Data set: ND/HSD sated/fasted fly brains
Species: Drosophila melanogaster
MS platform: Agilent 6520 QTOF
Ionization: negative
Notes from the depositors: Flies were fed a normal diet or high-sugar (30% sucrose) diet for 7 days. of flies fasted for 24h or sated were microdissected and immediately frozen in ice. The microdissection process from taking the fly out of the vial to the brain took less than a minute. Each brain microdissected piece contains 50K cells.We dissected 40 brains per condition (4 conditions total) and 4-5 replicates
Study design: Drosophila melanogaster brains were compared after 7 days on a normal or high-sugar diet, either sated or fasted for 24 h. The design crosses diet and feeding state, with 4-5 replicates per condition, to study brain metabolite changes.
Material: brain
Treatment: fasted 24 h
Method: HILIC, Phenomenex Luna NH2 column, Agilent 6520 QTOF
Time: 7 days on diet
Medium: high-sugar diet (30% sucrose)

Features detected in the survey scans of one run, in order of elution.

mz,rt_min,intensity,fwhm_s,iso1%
256.927,12.18,1.0e3,10,-
338.853,12.18,7.7e2,7,-
510.770,12.18,7.0e2,6,-
446.811,12.18,6.6e2,19,-
362.815,12.20,1.6e3,23,-
508.938,12.20,1.1e3,14,-
724.482,12.20,9.2e2,10,-
346.847,12.20,8.6e2,11,-
388.027,12.20,8.0e2,33,-
484.979,12.20,7.8e2,20,-
224.933,12.23,1.2e3,14,-
404.808,12.23,1.1e3,23,-
177.982,12.23,8.7e2,13,-
468.783,12.23,8.6e2,26,-
470.941,12.23,7.9e2,15,-
526.902,12.23,6.8e2,9,-
340.925,12.23,6.6e2,7,-
262.933,12.25,2.0e3,26,-
344.854,12.25,1.4e3,26,-
256.854,12.25,1.3e3,17,-
574.989,12.25,1.1e3,33,-
338.929,12.25,1.1e3,27,-
468.857,12.25,1.0e3,22,-
346.929,12.25,9.2e2,16,-
411.988,12.25,8.1e2,45,-
420.931,12.25,7.5e2,17,-
258.919,12.25,7.1e2,15,-
328.899,12.26,1.8e3,38,-
532.977,12.26,1.5e3,18,-
386.853,12.26,1.1e3,30,-
322.967,12.26,1.0e3,29,-
462.774,12.26,8.4e2,11,-
412.902,12.26,8.0e2,12,-
173.956,12.26,7.4e2,16,-
404.883,12.26,6.9e2,14,-
468.942,12.28,1.9e3,24,-
402.975,12.28,1.7e3,13,-
388.939,12.28,1.5e3,22,-
334.897,12.28,1.1e3,8,-
450.819,12.28,9.1e2,22,-
574.750,12.28,8.5e2,9,-
620.747,12.28,7.8e2,6,-
510.780,12.28,7.0e2,9,-
258.985,12.30,1.7e3,63,-
183.005,12.30,1.3e3,38,-
248.895,12.30,1.3e3,26,-
354.861,12.30,1.1e3,12,-
440.946,12.30,9.9e2,16,-
550.941,12.30,9.7e2,11,-
556.793,12.30,9.2e2,10,-
420.780,12.30,8.3e2,11,-
470.776,12.30,7.8e2,10,-
422.776,12.30,7.6e2,12,-
388.844,12.30,7.5e2,14,-
368.897,12.31,1.1e3,12,-
550.949,12.31,9.6e2,15,-
516.789,12.31,9.6e2,29,-
346.853,12.31,7.4e2,8,-
484.897,12.31,7.2e2,9,-
426.935,12.33,1.8e3,12,-
402.981,12.33,1.2e3,8,-
238.961,12.33,1.2e3,16,-
509.016,12.33,1.1e3,27,-
330.902,12.33,7.5e2,28,-
217.003,12.33,7.4e2,9,-
452.811,12.33,7.4e2,13,-
444.815,12.33,7.2e2,19,-
330.990,12.33,7.1e2,13,-
378.937,12.33,6.4e2,11,-
99.007,12.35,1.1e3,47,-
156.954,12.35,8.5e2,15,-
408.830,12.35,8.4e2,12,-
508.776,12.35,8.0e2,7,-
174.954,12.35,8.0e2,7,-
182.924,12.35,7.2e2,17,-
498.810,12.35,7.0e2,6,-
570.789,12.35,6.7e2,5,-
410.900,12.36,1.6e3,31,-
410.821,12.36,1.5e3,28,-
558.790,12.36,6.6e2,10,-
574.900,12.36,6.4e2,14,-
248.973,12.38,1.9e3,39,-
254.961,12.38,1.9e3,8,-
458.827,12.38,1.0e3,40,-
492.904,12.38,1.0e3,16,-
556.787,12.38,9.4e2,19,-
171.139,12.38,9.1e2,43,-
258.847,12.38,7.9e2,7,-
376.906,12.38,7.7e2,8,-
384.946,12.38,7.1e2,14,-
296.853,12.38,6.4e2,8,-
230.920,12.40,1.2e3,12,-
178.982,12.40,7.5e2,26,-
60.019,12.41,8.3e2,20,-
508.785,12.41,7.6e2,10,-
137.035,12.41,7.2e2,5,-
604.785,12.41,6.8e2,12,-
402.817,12.43,9.5e2,7,-
534.807,12.43,7.2e2,9,-
564.790,12.43,6.8e2,11,-
516.949,12.45,1.1e3,24,-
174.920,12.45,8.5e2,12,-
458.901,12.45,6.5e2,34,-
392.934,12.48,1.3e3,36,-
434.859,12.48,1.1e3,58,-
444.976,12.48,1.0e3,17,-
288.894,12.48,8.9e2,25,-
983.989,12.48,6.5e2,15,-
466.951,12.50,7.9e2,20,-
208.933,12.50,7.1e2,8,-
392.855,12.51,1.1e3,29,-
257.046,12.51,8.7e2,23,-
412.821,12.51,8.5e2,9,-
551.029,12.51,6.6e2,11,-
628.768,12.51,6.4e2,11,-
340.987,12.53,1.6e3,38,-
262.941,12.53,1.5e3,15,-
354.858,12.53,1.3e3,31,-
1034.989,12.53,9.9e2,80,-
329.986,12.53,9.4e2,29,-
346.931,12.53,8.0e2,4,-
360.989,12.53,7.4e2,44,-
227.200,12.53,7.3e2,20,-
440.864,12.53,7.0e2,5,-
302.948,12.55,1.3e3,22,-
534.813,12.55,1.1e3,36,-
492.896,12.55,7.8e2,6,-
199.168,12.55,7.2e2,16,-
285.102,12.55,6.6e2,15,-
612.790,12.55,6.6e2,14,-
320.899,12.56,9.0e2,17,-
247.981,12.56,8.4e2,7,-
556.799,12.56,7.1e2,12,-
388.840,12.56,6.8e2,16,-
288.968,12.56,6.5e2,26,-
358.944,12.58,1.6e3,30,-
127.001,12.58,1.1e3,42,-
238.957,12.58,9.8e2,38,-
412.898,12.58,7.3e2,9,-
564.801,12.58,7.0e2,10,-
416.903,12.58,6.8e2,11,-
462.925,12.60,8.7e2,23,-
594.796,12.60,7.3e2,7,-
516.949,12.61,1.3e3,14,-
512.829,12.61,8.5e2,40,-
368.901,12.63,1.0e3,8,-
612.798,12.65,6.4e2,16,-
218.104,12.66,9.0e2,7,-
336.960,12.66,8.2e2,6,-
238.960,12.66,7.5e2,10,-
286.902,12.68,1.7e3,10,-
440.944,12.68,1.0e3,29,-
376.908,12.68,8.8e2,10,-
380.926,12.68,6.6e2,14,-
506.834,12.70,9.2e2,19,-
208.071,12.70,6.6e2,10,-
310.931,12.71,1.8e3,24,-
329.986,12.71,7.6e2,21,-
422.989,12.71,6.5e2,8,-
350.869,12.73,1.1e3,19,-
456.839,12.75,7.9e2,24,-
562.803,12.75,7.3e2,19,-
302.947,12.76,1.1e3,43,-
392.860,12.76,1.0e3,22,-
612.787,12.78,7.7e2,22,-
322.887,12.78,6.5e2,9,-
141.124,12.80,1.4e3,28,-
384.951,12.80,9.1e2,25,-
183.003,12.80,8.5e2,5,-
185.021,12.80,8.4e2,15,-
257.046,12.80,8.3e2,6,-
230.926,12.81,1.1e3,7,-
217.003,12.83,7.3e2,14,-
285.099,12.83,7.2e2,32,-
386.839,12.83,6.8e2,15,-
358.943,12.85,1.5e3,10,-
304.935,12.85,1.0e3,14,-
528.808,12.85,7.2e2,31,-
94.981,12.86,1.6e3,105,-
262.945,12.86,1.3e3,25,-
164.972,12.86,1.3e3,24,-
310.932,12.88,1.6e3,36,-
376.903,12.88,1.0e3,40,-
340.992,12.88,1.0e3,16,-
983.999,12.90,7.6e2,40,-
336.957,12.91,9.0e2,12,-
506.831,12.91,7.3e2,9,-
180.947,12.93,1.0e3,11,-
456.842,12.93,6.8e2,5,-
440.868,12.95,8.5e2,29,-
344.863,12.95,8.3e2,6,-
320.905,12.95,8.1e2,19,-
350.868,12.96,1.4e3,37,-
358.886,12.96,8.0e2,38,-
155.945,12.96,7.0e2,13,-
216.921,12.96,6.5e2,28,-
177.984,12.98,1.3e3,66,-
178.980,12.98,8.9e2,28,-
416.838,12.98,8.1e2,14,-
183.005,12.98,7.5e2,39,-
344.955,13.00,1.2e3,19,-
164.974,13.01,1.3e3,12,-
286.905,13.03,1.5e3,14,-
217.001,13.03,9.2e2,45,-
556.793,13.03,6.7e2,27,-
233.046,13.05,7.9e2,20,-
344.869,13.05,7.3e2,5,-
218.975,13.05,6.9e2,7,-
124.962,13.06,7.0e2,31,-
380.923,13.06,6.4e2,5,-
310.883,13.10,1.5e3,7,-
178.981,13.11,7.9e2,44,-
328.890,13.11,7.1e2,11,-
230.923,13.15,1.4e3,76,-
238.956,13.15,8.6e2,12,-
286.901,13.16,1.6e3,16,-
176.928,13.16,1.4e3,53,-
344.863,13.16,8.5e2,10,-
310.878,13.18,1.5e3,11,-
262.950,13.20,1.2e3,10,-
416.847,13.20,9.3e2,14,-
164.969,13.21,1.4e3,12,-
270.936,13.23,1.9e3,11,-
246.899,13.23,1.6e3,34,-
174.954,13.23,1.4e3,35,-
244.905,13.23,1.2e3,71,-
217.004,13.23,1.1e3,17,-
222.930,13.23,1.1e3,11,-
214.932,13.23,7.6e2,8,-
285.098,13.23,6.9e2,34,-
258.986,13.25,1.1e3,28,-
366.851,13.25,6.4e2,8,-
158.950,13.28,9.3e2,70,-
174.949,13.30,1.1e3,8,-
238.899,13.30,9.2e2,35,-
352.939,13.30,8.5e2,19,-
258.922,13.30,8.5e2,13,-
257.046,13.31,9.2e2,62,-
220.943,13.33,6.8e2,17,-
286.905,13.35,1.6e3,24,-
336.959,13.35,6.5e2,5,-
115.076,13.36,6.9e2,24,-
283.261,13.38,1.3e3,21,-
336.905,13.38,1.1e3,20,-
288.903,13.41,6.5e2,10,-
1030.012,13.43,1.3e3,178,-
352.861,13.43,1.2e3,10,-
314.922,13.43,8.8e2,21,-
263.011,13.43,7.5e2,11,-
176.044,13.45,1.3e3,91,-
222.926,13.45,1.0e3,17,-
171.138,13.45,9.1e2,36,-
344.957,13.45,8.4e2,8,-
204.965,13.46,1.2e3,13,-
193.054,13.46,7.9e2,33,-
210.915,13.48,8.6e2,7,-
302.867,13.48,8.0e2,12,-
238.900,13.48,7.9e2,12,-
248.972,13.50,2.0e3,121,-
230.920,13.50,1.2e3,26,-
124.965,13.50,8.1e2,11,-
235.181,13.50,7.3e2,37,-
152.937,13.51,1.1e3,35,-
227.201,13.51,8.5e2,35,-
247.041,13.51,7.4e2,9,-
233.046,13.51,7.4e2,15,-
220.888,13.51,7.3e2,13,-
208.072,13.51,7.0e2,13,-
214.933,13.53,1.1e3,27,-
98.952,13.55,1.6e3,84,-
176.929,13.55,1.4e3,35,-
262.952,13.55,8.6e2,12,-
199.170,13.56,6.7e2,19,-
174.956,13.58,1.6e3,8,-
292.900,13.58,9.6e2,6,-
180.944,13.60,9.0e2,11,-
204.970,13.66,1.2e3,5,-
142.017,13.70,7.9e2,16,-
416.841,13.70,6.6e2,18,-
135.029,13.71,1.5e3,23,-
176.045,13.71,1.2e3,19,-
174.952,13.73,1.4e3,14,-
247.044,13.73,9.0e2,8,-
255.105,13.73,7.8e2,47,-
302.146,13.75,1.8e3,19,-
254.904,13.75,1.2e3,9,-
204.967,13.75,9.8e2,25,-
262.947,13.75,8.2e2,16,-
247.049,13.75,8.0e2,10,-
217.002,13.76,1.3e3,28,-
156.985,13.76,1.1e3,36,-
164.969,13.76,7.6e2,6,-
310.884,13.78,1.2e3,15,-
336.902,13.78,9.8e2,21,-
140.938,13.78,8.9e2,62,-
152.938,13.78,8.2e2,23,-
234.923,13.78,8.1e2,18,-
288.905,13.78,6.8e2,11,-
121.029,13.78,6.5e2,42,-
238.900,13.80,7.2e2,29,-
134.972,13.81,1.4e3,91,-
324.126,13.81,7.8e2,17,-
181.005,13.83,8.9e2,11,-
217.000,13.88,9.2e2,4,-
314.920,13.88,6.5e2,9,-
230.916,13.91,8.5e2,10,-
208.071,13.95,8.2e2,7,-
246.899,13.95,7.7e2,18,-
138.942,13.96,1.9e3,151,-
352.863,13.98,8.3e2,35,-
270.932,14.00,9.9e2,10,-
992.999,14.01,1.1e3,17,126
208.934,14.01,7.0e2,29,-
254.899,14.03,8.5e2,10,-
270.879,14.03,7.4e2,24,-
234.920,14.03,7.0e2,9,-
310.891,14.05,1.1e3,18,-
198.961,14.05,1.1e3,8,-
247.044,14.05,8.4e2,19,-
233.047,14.05,8.3e2,35,-
989.978,14.08,1.3e3,19,-
220.887,14.08,1.0e3,31,-
210.920,14.10,1.1e3,10,-
115.077,14.10,8.2e2,14,-
807.992,14.10,7.3e2,32,-
178.058,14.10,6.8e2,14,-
1001.478,14.10,6.5e2,14,-
195.084,14.11,1.9e3,41,-
276.939,14.11,7.9e2,13,-
990.980,14.13,9.4e2,15,-
156.986,14.13,8.9e2,15,-
174.061,14.13,6.6e2,8,-
288.907,14.15,9.5e2,9,-
235.184,14.15,7.6e2,7,-
208.933,14.16,8.4e2,7,-
997.967,14.16,7.4e2,14,69
990.479,14.18,1.2e3,17,41
216.922,14.18,6.8e2,41,-
230.919,14.18,6.4e2,11,-
254.903,14.20,1.1e3,63,-
978.484,14.20,6.6e2,12,-
174.954,14.21,1.8e3,13,-
986.979,14.25,8.5e2,16,96
352.869,14.25,7.8e2,11,-
975.960,14.26,1.3e3,13,95
199.170,14.26,6.7e2,22,-
208.936,14.28,8.0e2,13,-
276.941,14.28,7.4e2,15,-
193.054,14.28,7.2e2,27,-
208.071,14.30,7.5e2,13,-
966.476,14.31,1.8e3,14,-
156.988,14.31,1.1e3,52,-
987.987,14.31,7.9e2,15,67
217.002,14.33,1.2e3,26,-
171.139,14.33,8.8e2,85,-
211.061,14.33,6.6e2,8,-
195.084,14.35,1.7e3,24,-
174.957,14.38,2.0e3,6,-
247.043,14.38,1.0e3,39,-
288.908,14.38,9.5e2,29,-
157.123,14.41,1.6e3,103,-
214.922,14.43,1.2e3,12,-
283.264,14.43,1.2e3,55,-
314.925,14.43,7.6e2,6,-
973.972,14.43,6.5e2,16,-
951.462,14.45,1.5e3,6,70
174.103,14.45,7.0e2,13,-
285.099,14.46,7.9e2,41,-
950.953,14.50,1.7e3,15,90
210.915,14.50,1.7e3,6,-
983.989,14.50,1.1e3,12,-
176.929,14.51,1.2e3,29,-
310.898,14.53,1.3e3,29,-
233.049,14.53,8.0e2,12,-
212.909,14.53,7.7e2,12,-
337.076,14.58,1.3e3,23,-
211.061,14.58,7.0e2,22,-
199.173,14.61,7.1e2,6,-
958.971,14.61,6.6e2,69,-
255.231,14.63,1.8e3,18,24
174.956,14.66,1.9e3,19,-
254.961,14.66,1.5e3,15,-
143.106,14.70,1.1e3,15,-
220.886,14.70,9.9e2,60,-
150.940,14.70,7.3e2,32,-
294.890,14.70,7.3e2,32,-
285.099,14.70,7.0e2,18,-
249.031,14.70,6.6e2,9,-
210.917,14.71,1.7e3,48,-
217.002,14.71,1.1e3,69,-
270.932,14.71,9.3e2,11,-
1034.999,14.71,8.8e2,4,-
233.045,14.71,6.8e2,15,-
274.881,14.73,7.2e2,19,-
336.900,14.75,1.6e3,47,-
154.063,14.75,9.7e2,12,-
198.961,14.75,7.3e2,14,-
174.060,14.78,7.2e2,13,-
174.104,14.78,7.0e2,12,-
352.859,14.81,7.6e2,20,-
